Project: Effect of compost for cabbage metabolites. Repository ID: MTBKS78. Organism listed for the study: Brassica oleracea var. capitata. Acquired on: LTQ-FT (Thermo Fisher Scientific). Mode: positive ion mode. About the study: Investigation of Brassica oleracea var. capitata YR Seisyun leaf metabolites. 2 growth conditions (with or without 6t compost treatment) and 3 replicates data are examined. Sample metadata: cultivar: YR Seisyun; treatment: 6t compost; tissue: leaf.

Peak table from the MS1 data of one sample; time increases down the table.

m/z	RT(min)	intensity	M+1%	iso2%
810.842	49.28	7.7e3	-	-
727.337	49.28	7.3e3	-	-
1318.760	49.31	1.7e4	-	-
740.523	49.31	1.4e4	-	-
727.328	49.31	1.1e4	-	-
311.994	49.31	9.1e3	-	-
696.468	49.33	1.0e4	-	-
984.589	49.37	1.5e4	-	-
716.524	49.37	1.4e4	-	-
378.018	49.40	1.5e4	-	-
731.462	49.40	1.2e4	-	-
363.182	49.40	7.5e3	-	-
709.447	49.43	9.9e3	-	-
640.287	49.43	9.7e3	-	-
494.121	49.43	8.8e3	-	-
810.455	49.43	7.9e3	-	-
1200.766	49.43	7.4e3	-	-
304.636	49.43	7.2e3	-	-
381.035	49.46	4.3e4	-	-
188.019	49.46	3.3e4	-	-
376.022	49.46	2.3e4	-	-
609.238	49.46	1.0e4	-	-
1123.794	49.46	8.0e3	-	-
403.232	49.49	4.3e4	-	-
189.018	49.49	1.8e4	-	-
266.232	49.49	1.6e4	-	-
796.522	49.49	1.2e4	-	-
1085.694	49.49	1.2e4	-	-
304.646	49.49	7.3e3	-	-
850.253	49.52	8.2e3	-	-
380.025	49.55	1.7e4	-	-
249.205	49.55	8.3e3	-	-
1107.678	49.58	1.1e4	-	-
608.268	49.61	1.0e4	-	-
311.995	49.61	9.9e3	-	-
266.232	49.64	1.6e4	-	-
235.186	49.64	1.3e4	-	-
1119.769	49.64	9.7e3	-	-
1121.733	49.67	1.3e4	-	-
764.464	49.67	1.3e4	57	-
